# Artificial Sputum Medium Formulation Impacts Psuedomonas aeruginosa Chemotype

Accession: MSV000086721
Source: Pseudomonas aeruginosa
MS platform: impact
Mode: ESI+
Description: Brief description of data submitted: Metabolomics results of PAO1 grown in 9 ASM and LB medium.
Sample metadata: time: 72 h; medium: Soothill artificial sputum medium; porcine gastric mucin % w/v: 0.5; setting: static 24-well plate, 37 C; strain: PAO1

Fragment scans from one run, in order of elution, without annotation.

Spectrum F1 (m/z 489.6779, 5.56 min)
268.0962 24
269.0997 4
280.0643 5
305.0804 12
314.0869 11
319.0961 31
328.1017 24
333.1115 100
334.1146 9
342.1168 52
343.1199 6
370.0963 5
489.6777 11

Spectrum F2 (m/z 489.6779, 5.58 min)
268.0963 25
269.0989 5
280.0648 5
298.0743 4
305.0806 14
314.0866 12
319.0963 30
328.1017 26
333.1118 100
334.1154 11
342.1173 55
343.1204 8
370.0962 4
489.6791 10

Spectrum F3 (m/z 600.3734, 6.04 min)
152.1049 4
172.1317 4
184.1330 9
204.1375 4
210.1481 6
222.1486 18
240.1593 100
241.1613 14
257.1324 3
258.1699 27
336.1247 4
410.2509 4
412.2681 7
428.2639 59
429.2667 20
430.2753 5
431.2845 4
600.3744 100

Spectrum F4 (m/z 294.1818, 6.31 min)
81.0710 5
95.0884 7
131.0899 6
149.0802 6
159.0665 100
172.0770 23
173.0468 7
183.0656 5
184.0754 37
185.0811 12
186.0925 6
193.1560 5
196.0742 9
198.0920 31
224.1071 7
226.1230 10
237.1142 6
241.1441 5

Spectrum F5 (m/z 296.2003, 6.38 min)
95.0865 4
158.1894 15
159.0674 100
160.0745 7
172.0754 17
183.0697 5
184.0758 38
184.2082 5
185.0818 38
186.0930 9
186.2201 12
197.0866 3
198.0893 9
210.0885 8
211.0998 5
212.1071 4
226.1227 3
296.1999 99

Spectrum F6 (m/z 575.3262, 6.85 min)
124.0874 9
176.1430 15
186.0330 6
192.1373 9
197.1535 6
251.2354 3
256.0995 100
257.1026 12
258.1023 4
260.1628 4
279.2295 10
280.2349 4
324.1285 4
361.1706 11
362.1733 3
372.2894 3
404.2761 3
573.3477 3

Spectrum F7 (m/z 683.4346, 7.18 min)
155.1074 1
184.0719 1
200.1031 1
213.1291 1
683.4337 100

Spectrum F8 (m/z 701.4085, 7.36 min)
184.0726 37
185.0769 2
211.1295 3
315.1049 19
316.1053 2
333.1160 2
357.1891 1
409.2922 21
410.2953 5
411.2969 1
503.2449 9
504.2492 1
531.2809 1
555.3504 9
556.3551 4
701.4078 100

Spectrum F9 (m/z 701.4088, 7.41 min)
184.0722 55
185.0756 3
211.1291 4
315.1045 19
316.1098 3
333.1170 3
357.1866 2
409.2921 21
410.2973 5
503.2468 7
531.2805 4
555.3512 13
556.3542 2
701.4076 100

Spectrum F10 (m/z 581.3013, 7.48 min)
184.0740 7
189.1151 4
244.1734 4
260.1640 14
268.1686 23
269.1820 4
298.2181 8
314.1379 4
371.1765 100
372.1794 27
373.1778 4
525.8983 4
535.2626 3
581.2989 19

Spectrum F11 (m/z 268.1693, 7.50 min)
136.0614 8
145.0507 9
158.0591 12
159.0684 22
160.0733 5
170.0577 5
171.0669 5
183.0660 29
184.0752 23
185.0810 6
196.0754 19
197.0834 10
198.0894 5
210.0904 65
211.0976 20
212.1055 7
224.1075 7
268.1693 100

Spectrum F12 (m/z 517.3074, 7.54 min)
242.1530 8
300.0904 15
301.0967 19
313.0961 16
314.1038 8
327.1115 10
341.1304 13
342.1325 7
355.1448 8
383.1790 14
385.1940 12
401.1844 13
411.2067 8
481.2844 100
482.2875 37
483.2912 8
499.2961 65
500.3011 24

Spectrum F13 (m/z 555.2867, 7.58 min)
117.0171 3
186.0911 2
189.1170 2
240.1601 10
244.1680 6
258.1720 4
260.1644 16
261.1697 4
276.1789 3
294.1518 3
345.1602 15
346.1638 3
384.2755 9
385.2731 3
407.2757 3
483.2621 4
553.3421 7
555.2844 100

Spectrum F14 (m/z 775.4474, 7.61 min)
159.0081 21
184.0730 42
185.0742 4
313.1804 22
399.2169 100
400.2204 22
401.2190 9

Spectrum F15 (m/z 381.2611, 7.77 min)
79.0552 7
93.0714 7
125.0993 9
138.0456 7
139.0761 7
162.1369 8
163.1509 8
169.0550 7
171.1186 6
184.0720 13
211.1281 21
251.0596 6
324.2909 9
342.1758 6
352.1932 9
364.1768 7
364.2505 7
381.2602 100

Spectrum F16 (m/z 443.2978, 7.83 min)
121.0673 3
127.9688 3
145.0497 3
172.0785 4
184.0782 4
199.0286 2
221.1132 3
261.1668 3
278.1391 3
321.2155 4
323.2203 4
337.1551 3
364.3015 4
379.3210 3
424.2592 3
424.3245 7
425.3277 5
443.2959 100

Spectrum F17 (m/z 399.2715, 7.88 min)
81.0737 1
136.0629 2
136.9308 1
149.1169 1
152.0420 1
173.0848 1
184.0736 2
228.1900 1
239.2384 1
240.1378 1
244.1679 2
257.2994 1
301.6697 1
321.2094 3
334.2480 1
357.1439 1
392.2712 2
399.2715 100

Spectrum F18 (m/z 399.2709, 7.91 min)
121.0985 2
123.1235 3
125.9380 2
136.0645 2
163.0131 3
165.0204 3
166.0150 2
181.0934 2
184.0768 4
211.0752 2
211.0997 6
242.1529 4
243.1557 2
277.2866 3
294.2940 2
353.2628 2
384.2895 2
399.2726 100

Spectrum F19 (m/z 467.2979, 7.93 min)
89.0597 4
132.1085 4
171.1409 4
183.0995 12
184.0728 15
272.1514 4
297.1705 7
298.1675 5
307.1850 22
308.1923 5
325.1990 76
326.2006 5
327.2001 4
341.2254 5
362.2522 4
396.6735 5
409.2683 5
467.2967 100

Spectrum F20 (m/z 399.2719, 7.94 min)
80.0478 2
124.0810 2
140.0822 2
154.1257 2
159.0647 2
166.0575 2
172.0815 2
179.0674 3
188.0766 2
227.1491 3
242.1534 14
258.1482 2
295.1938 2
318.9847 2
357.1432 4
363.2596 2
397.4629 5
399.2707 100

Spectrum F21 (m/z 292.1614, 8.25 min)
159.0674 100
160.0766 8
163.1007 4
165.0680 3
172.0764 3
173.0827 22
178.0746 4
189.1147 3
221.1298 8
228.1392 4
233.1298 4
241.1279 4
242.1367 4
255.1260 6
256.1515 13
269.1399 3
278.1407 5
292.1604 15

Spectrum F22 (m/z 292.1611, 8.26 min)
159.0391 4
159.0675 100
160.0759 7
162.0900 3
163.0981 12
172.0746 4
173.0823 7
189.1158 5
216.1013 3
221.1315 6
233.1254 3
255.1254 10
256.1522 6
278.1484 5
292.1616 12

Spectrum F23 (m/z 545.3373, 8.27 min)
184.0735 14
242.1482 6
300.0903 6
301.0953 12
313.0959 17
314.0984 13
341.1273 6
355.1429 7
385.1899 6
401.1852 11
411.2101 8
413.2220 9
509.3136 100
510.3188 51
527.3279 82
528.3299 44
529.3304 6
545.3446 9

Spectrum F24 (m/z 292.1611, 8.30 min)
138.0589 4
159.0677 100
160.0724 11
163.0968 4
172.0755 5
173.0827 12
179.0851 4
184.0748 3
221.1294 9
233.1299 4
235.1470 6
242.1350 5
242.1528 6
255.1238 5
256.1501 4
269.1427 5
278.1453 8
292.1626 11

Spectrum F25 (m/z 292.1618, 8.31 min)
159.0672 100
160.0736 8
163.0988 10
173.0832 19
179.0860 7
184.0730 3
188.1050 3
189.1128 3
207.1126 4
221.1315 8
228.1372 6
236.1512 3
242.1556 4
255.1243 8
256.1521 4
278.1446 3
292.1610 17

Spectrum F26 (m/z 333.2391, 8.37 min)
86.0949 5
124.0843 3
139.0760 3
145.0994 4
150.0892 3
179.1409 4
205.1609 4
224.1291 15
241.1928 3
251.1764 5
265.1664 4
286.0799 4
300.1513 4
304.1875 3
333.2395 100

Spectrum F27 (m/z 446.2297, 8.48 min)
114.0457 2
177.0883 2
184.0743 5
227.1182 2
249.1200 2
254.1380 3
273.1885 2
282.1498 2
307.0812 4
320.0884 3
321.0883 3
333.2439 2
334.1051 15
335.1136 24
336.1104 4
418.1930 2
444.3697 2
446.2292 100

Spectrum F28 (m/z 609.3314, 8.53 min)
156.1121 2
184.0737 7
185.0758 2
189.1175 2
240.1577 2
264.2675 5
265.2724 2
268.1031 2
279.2325 2
282.2807 4
284.1669 2
345.1595 6
348.1928 2
349.2729 2
382.2763 2
525.8962 4
526.8917 2
609.3328 100

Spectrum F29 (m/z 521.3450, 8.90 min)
165.0879 5
237.1462 10
239.1239 10
244.1691 4
260.1623 6
307.1878 20
308.1951 3
325.2037 3
351.2156 4
353.2298 3
361.2374 6
379.2465 51
380.2506 14
501.3778 12
502.3867 4
519.2604 5
519.3815 3
521.3443 100

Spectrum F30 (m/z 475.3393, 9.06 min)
75.0263 5
83.0864 5
95.0502 4
165.1802 7
195.0985 100
196.1024 27
197.1058 5
208.0979 5
209.0760 5
251.0447 16
303.2257 13
304.2237 4
307.1142 10
308.1165 7
362.1900 5
363.1741 10
410.3293 5
475.3457 17

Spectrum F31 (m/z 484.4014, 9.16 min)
166.1234 24
184.1335 32
186.1465 10
210.1501 16
226.2530 14
240.1614 12
258.1694 95
259.1739 23
282.2744 13
294.2812 14
312.2904 100
313.2907 28
314.2988 10
335.1165 11
410.3651 10
466.3673 11
482.4217 13
484.3997 77

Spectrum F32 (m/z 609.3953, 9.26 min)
171.0989 9
184.0728 12
193.1201 9
297.1628 16
307.1876 11
312.1923 8
325.1985 30
335.2188 23
353.2291 14
439.2675 17
449.2868 22
467.2982 24
477.3158 16
525.8976 20
526.9022 13
543.9071 15
544.9029 8
609.3974 100

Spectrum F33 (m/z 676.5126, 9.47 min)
114.0551 4
135.0800 3
172.1337 7
184.0742 7
184.1324 9
222.1475 5
240.1611 8
241.1584 4
258.1689 100
259.1754 12
276.1785 10
286.1641 39
287.1681 7
304.1747 3
389.2277 5
640.4940 4
674.5126 24
676.5134 90

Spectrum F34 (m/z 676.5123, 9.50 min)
166.1214 6
184.0708 11
184.1350 7
186.1487 5
210.1527 5
226.1465 5
240.1594 7
258.1689 90
259.1726 13
260.1615 7
276.1791 5
286.1667 34
287.1687 4
288.1788 8
304.1782 10
659.5121 8
674.5165 28
676.5150 100

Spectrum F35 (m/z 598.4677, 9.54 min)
86.0603 4
154.1226 5
155.1052 5
166.1223 9
168.1390 4
172.1339 4
184.1321 12
186.1485 6
240.1593 9
258.1686 89
259.1729 14
260.1695 4
340.3212 6
352.3220 13
408.3455 8
426.3586 40
427.3614 10
598.4672 100

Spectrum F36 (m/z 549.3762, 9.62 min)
165.0890 5
183.0653 4
243.1566 6
252.2713 4
264.2680 27
265.1795 4
270.1859 7
272.1995 8
282.2767 4
288.1921 4
307.1907 4
335.2179 4
351.2119 7
379.2487 6
407.2775 34
408.2829 13
409.2917 4
549.3744 100

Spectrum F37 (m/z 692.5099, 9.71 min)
86.0598 7
184.1322 8
194.1510 5
204.1378 4
222.1481 22
223.1503 5
240.1582 74
241.1630 8
258.1689 12
412.2721 9
430.2866 3
437.2144 3
505.3452 3
520.4003 60
521.4039 15
522.4061 4
549.4860 6
692.5104 100

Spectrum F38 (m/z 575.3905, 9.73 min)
163.1491 1
211.1312 2
260.1641 8
261.1688 2
263.1603 6
335.2180 11
336.2185 4
353.2306 4
387.2500 3
405.2627 11
406.2602 4
407.2774 2
433.2917 22
434.2970 4
435.3027 5
455.3376 5
456.3393 1
575.3909 100

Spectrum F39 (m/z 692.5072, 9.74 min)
184.1335 5
186.1473 3
204.1393 3
210.1466 3
222.1485 18
223.1516 3
224.1649 3
240.1583 79
241.1605 10
258.1693 15
259.1726 3
412.2688 14
520.3982 63
521.4048 22
522.4109 7
549.4874 3
550.4935 4
692.5082 100

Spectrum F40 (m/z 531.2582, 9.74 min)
95.0517 7
142.9394 8
228.1959 6
251.1232 9
251.1618 6
260.1646 17
261.1671 7
268.1738 12
271.1173 8
271.1837 6
363.1681 12
377.1871 6
411.3169 6
433.2531 6
514.3705 6
529.3827 6
529.4205 6
531.2584 100

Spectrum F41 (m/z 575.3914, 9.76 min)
183.0992 5
242.1510 2
260.1628 8
261.1680 4
263.1624 7
296.1964 3
317.2501 4
335.2192 14
354.2312 3
377.1933 3
387.2516 7
388.2477 3
405.2639 21
406.2700 4
433.2918 37
434.2986 4
573.4485 4
575.3921 100

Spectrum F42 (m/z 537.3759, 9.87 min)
211.1325 3
244.1704 4
258.1471 4
260.1636 30
264.2683 11
282.2805 7
284.1646 4
321.2042 4
349.2325 27
350.2367 7
353.2303 13
377.2658 14
378.2708 5
381.2611 13
382.2647 4
497.2794 12
498.2831 3
537.3755 100

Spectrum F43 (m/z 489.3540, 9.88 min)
59.0631 3
105.0752 3
195.0975 100
196.1024 7
317.2469 10
487.3714 6
489.3533 16

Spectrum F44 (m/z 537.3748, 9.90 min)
258.1482 9
260.1633 100
261.1667 6
264.2666 12
276.1591 7
282.2765 7
284.1627 5
299.3045 4
321.2019 7
349.2330 11
353.2292 3
354.2320 3
377.2638 9
381.2614 10
419.2321 3
497.2785 19
498.2821 5
537.3758 60

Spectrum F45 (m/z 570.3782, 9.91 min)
159.0666 23
172.0754 4
175.0613 33
176.0662 4
188.0692 5
242.1529 13
243.1553 3
259.1558 4
260.1622 100
261.1667 16
287.1826 3
288.1958 13
425.2918 4
568.4444 4

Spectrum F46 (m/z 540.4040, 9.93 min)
244.1696 6
245.1729 3
258.1482 10
259.1539 4
260.1636 100
261.1677 18
264.2678 10
265.2715 4
276.1577 6
283.2818 3
284.1658 4
497.2812 12
498.2823 5
506.3958 4
538.3813 5
538.4276 7

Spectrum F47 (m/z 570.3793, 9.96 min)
158.0588 3
159.0670 33
172.0766 9
175.0620 43
188.0699 8
189.0778 5
190.0809 4
217.0736 3
217.1091 5
242.1533 21
243.1550 5
260.1634 100
261.1663 19
425.2907 6
568.3931 4

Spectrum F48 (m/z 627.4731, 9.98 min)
102.0536 5
196.1302 4
233.1891 13
234.1920 5
286.1992 11
308.2573 100
309.2610 18
310.2625 4
377.2784 41
378.2823 9
426.3542 9
525.8958 6
526.8972 3
527.8931 4
627.4727 37

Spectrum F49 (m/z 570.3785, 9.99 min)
158.0590 5
159.0671 33
160.0680 8
172.0755 9
175.0624 50
188.0691 11
217.1092 8
230.0770 7
242.1519 26
243.1570 5
258.1467 6
259.1555 12
260.1630 100
261.1672 17
288.1952 17
301.2136 5
414.2684 7
568.5775 9

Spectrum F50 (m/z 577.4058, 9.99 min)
101.0723 7
147.1141 5
237.1479 8
260.1635 36
261.1672 7
264.2691 7
270.1843 12
286.1778 11
288.1921 6
307.1904 5
363.2494 13
379.2453 6
407.2760 20
408.2769 10
435.3090 7
447.2753 6
575.3903 15
577.4075 100

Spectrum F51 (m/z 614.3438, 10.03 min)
284.0904 3
312.1221 100
313.1253 16
334.1035 24
335.1087 6
614.3453 12

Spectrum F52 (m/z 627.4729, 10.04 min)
102.0541 9
132.1001 10
233.1877 16
234.1900 8
240.1602 8
258.1681 40
308.2581 100
309.2626 28
312.1243 8
377.2785 39
378.2878 13
454.3901 20
525.8972 41
526.8989 25
527.8919 12
543.9104 8
544.9036 16
627.4771 37

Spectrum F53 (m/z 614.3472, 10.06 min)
284.0925 3
312.1219 100
313.1267 18
319.2260 4
334.1057 15
335.1088 4
612.4310 5
614.3471 23

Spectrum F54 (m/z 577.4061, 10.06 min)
237.1447 4
260.1637 13
264.2653 3
265.1762 4
272.2006 2
282.2791 2
284.1653 5
286.1795 2
335.2195 17
336.2246 2
353.1919 2
363.2487 4
407.2761 8
408.2814 4
435.3092 15
436.3105 5
575.3937 3
577.4070 100

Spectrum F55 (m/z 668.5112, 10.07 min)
105.0731 2
172.1325 3
184.1322 4
194.1540 3
222.1482 13
240.1586 48
241.1620 7
258.1707 21
259.1740 3
387.1976 2
412.2698 4
496.3998 59
497.4012 13
498.4069 2
666.5547 2
668.5092 100

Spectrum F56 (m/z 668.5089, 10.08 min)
109.1005 3
172.1333 3
184.1337 10
194.1522 5
204.1376 5
210.1499 5
222.1481 32
223.1492 5
240.1582 86
241.1626 14
258.1692 27
259.1723 5
412.2675 5
496.3995 74
497.4057 20
498.4144 4
666.5513 3
668.5094 100

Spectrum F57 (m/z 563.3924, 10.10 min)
175.0630 9
184.0751 17
264.2665 10
270.1852 10
282.2743 14
284.1654 47
286.1787 18
288.1956 45
289.1977 7
310.3087 14
321.2038 17
349.2336 12
403.2825 12
407.2772 11
561.3925 8
561.4222 7
561.4918 16
563.3919 100

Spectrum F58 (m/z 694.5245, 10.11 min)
172.1316 5
184.1320 3
186.1492 3
194.1543 5
222.1485 24
223.1496 3
240.1582 98
241.1618 13
258.1698 17
259.1736 4
412.2684 6
430.2805 3
522.4144 56
523.4169 20
524.4283 4
694.5250 100

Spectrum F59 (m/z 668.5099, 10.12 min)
154.1240 5
172.1330 4
186.1485 5
194.1535 6
222.1467 15
240.1587 80
241.1623 16
258.1700 21
353.2271 5
354.2341 5
412.2689 7
478.3236 5
496.3329 7
496.3987 56
497.4041 20
666.4642 35
666.5518 5
668.5086 100

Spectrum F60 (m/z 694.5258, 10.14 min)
172.1297 3
184.1338 5
186.1489 2
194.1520 2
204.1397 2
222.1485 15
223.1553 2
240.1590 51
241.1629 9
258.1705 10
412.2692 7
430.2763 2
522.4150 58
523.4195 20
524.4243 4
692.3761 2
692.4756 3
694.5260 100

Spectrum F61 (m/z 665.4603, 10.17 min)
183.0996 2
307.1907 3
325.1990 7
335.2193 8
353.2278 11
363.2528 5
381.2623 10
382.2643 3
477.3145 9
478.3228 3
495.3307 7
496.3356 3
505.3509 9
506.3521 5
523.3599 18
524.3622 5
663.4438 2
665.4600 100

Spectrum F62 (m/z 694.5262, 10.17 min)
67.0549 5
122.0822 5
132.0778 5
173.1302 6
184.0757 5
184.1357 6
194.1531 9
205.0804 5
222.1504 23
240.1589 64
241.1625 9
258.1696 14
430.2768 10
522.4158 76
523.4191 18
692.3672 10
692.4712 16
694.5267 100

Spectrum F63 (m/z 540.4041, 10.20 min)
159.0676 4
244.1697 7
256.1329 5
258.1479 44
259.1522 10
260.1632 100
261.1680 13
264.2686 8
265.2709 5
276.1591 10
282.2780 4
286.1836 7
288.1925 9
441.2176 4
497.2788 8
498.2833 6
538.4180 13
540.4084 13

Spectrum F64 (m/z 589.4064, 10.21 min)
175.0631 6
211.0622 5
261.1633 5
286.1833 5
288.1965 23
310.3106 15
327.3390 5
349.2357 17
350.2390 7
401.2676 15
405.2599 8
429.2989 8
433.2894 8
529.8943 6
547.9086 5
587.4378 5
587.5453 8
589.4081 100

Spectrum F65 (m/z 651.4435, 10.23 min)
260.1615 4
307.1887 4
321.2045 8
325.1986 14
326.2017 5
349.2338 10
353.2306 8
463.3037 12
467.2977 4
491.3367 25
492.3387 5
495.3297 7
525.8986 8
526.8962 4
544.9095 4
649.3450 4
649.4784 4
651.4449 100

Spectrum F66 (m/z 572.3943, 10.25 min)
159.0666 19
175.0615 18
242.1529 10
259.1548 3
260.1630 100
261.1662 17

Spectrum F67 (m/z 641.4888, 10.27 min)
77.0400 3
102.0555 31
149.1310 3
177.1279 4
189.1617 4
215.1772 3
217.1551 3
233.1897 100
234.1930 27
260.1615 4
264.2718 4
334.2371 14
354.3335 3
384.9471 4
391.2935 13
540.4438 4
639.4438 4
641.4877 28

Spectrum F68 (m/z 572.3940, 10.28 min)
159.0678 19
172.0737 3
175.0619 18
242.1538 13
260.1633 100
261.1657 18

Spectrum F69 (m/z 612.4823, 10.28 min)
154.1237 11
166.1204 8
186.1474 8
198.1489 25
200.1623 8
224.1621 5
240.1580 8
272.1851 89
273.1880 12
323.2167 6
340.3202 12
352.3210 14
390.3376 7
408.3435 13
426.3578 59
427.3606 19
529.8889 7
612.4826 100

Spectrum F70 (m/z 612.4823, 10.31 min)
166.1230 7
168.1381 5
186.1477 8
198.1480 18
200.1626 10
240.1615 8
254.1746 6
272.1851 70
273.1881 12
312.1214 7
329.2437 8
334.1046 7
352.3190 11
408.3472 6
426.3568 64
427.3596 16
529.8901 9
612.4841 100

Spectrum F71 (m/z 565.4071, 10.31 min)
211.1290 6
260.1619 13
264.2642 5
272.2028 5
282.2788 5
284.1655 18
286.1790 29
287.1841 5
288.1964 28
310.3102 9
312.1246 11
349.2351 10
353.2287 8
377.2679 11
381.2597 16
382.2657 6
405.3003 4
565.4078 100

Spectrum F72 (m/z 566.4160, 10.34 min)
258.1683 11
260.1641 27
264.2688 12
281.2945 10
284.1645 18
286.1807 38
287.1825 10
288.1955 100
289.1967 12
310.3152 15
312.1230 54
313.1230 11
327.3372 9
349.2353 13
405.2968 14
532.4126 11
564.4409 21
566.4130 33

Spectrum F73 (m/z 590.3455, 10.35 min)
175.0609 13
188.0697 10
244.1323 5
260.1638 12
264.2686 14
284.0921 5
286.1826 8
288.1940 6
310.3119 6
312.1219 100
313.1254 16
327.3364 8
334.1049 93
335.1080 22
342.2082 6
529.8881 6
588.4933 6
590.3448 14

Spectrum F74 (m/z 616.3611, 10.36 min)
89.0603 4
312.1221 100
313.1266 22
314.1317 7
334.1039 87
335.1072 22
600.4942 4
616.3557 14
